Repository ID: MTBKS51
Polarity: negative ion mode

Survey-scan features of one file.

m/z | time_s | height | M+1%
162.897 | 1129 | 1.5e1 | -
218.867 | 1129 | 1.4e1 | -
105.939 | 1129 | 9.1e0 | -
190.930 | 1129 | 3.7e1 | -
101.945 | 1129 | 5.1e0 | -
132.908 | 1129 | 3.0e0 | -
173.873 | 1130 | 2.9e1 | -
162.983 | 1130 | 1.2e1 | -
180.899 | 1130 | 6.1e0 | -
182.962 | 1130 | 5.1e0 | -
216.827 | 1130 | 4.1e0 | -
183.015 | 1130 | 1.5e1 | -
150.919 | 1130 | 6.9e0 | -
364.791 | 1130 | 6.1e0 | -
148.889 | 1130 | 2.0e0 | -
146.938 | 1131 | 3.5e1 | -
178.976 | 1131 | 1.2e1 | -
457.807 | 1131 | 4.1e0 | -
496.748 | 1132 | 7.1e0 | -
308.863 | 1132 | 4.1e0 | -
691.711 | 1132 | 2.0e0 | -
103.916 | 1132 | 7.1e0 | -
388.811 | 1132 | 6.1e0 | -
218.878 | 1133 | 1.2e1 | -
129.884 | 1133 | 6.1e0 | -
567.673 | 1133 | 2.0e0 | -
146.934 | 1134 | 2.5e1 | -
118.995 | 1135 | 1.0e1 | -
104.932 | 1135 | 5.1e0 | -
607.697 | 1135 | 3.0e0 | -
451.769 | 1135 | 3.0e0 | -
262.858 | 1135 | 2.2e1 | -
159.894 | 1135 | 1.0e1 | -
206.977 | 1136 | 2.3e1 | -
307.855 | 1136 | 1.8e1 | -
156.898 | 1136 | 1.2e1 | -
789.595 | 1136 | 2.0e0 | -
190.927 | 1137 | 2.8e1 | -
134.991 | 1137 | 1.3e1 | -
570.701 | 1137 | 6.1e0 | -
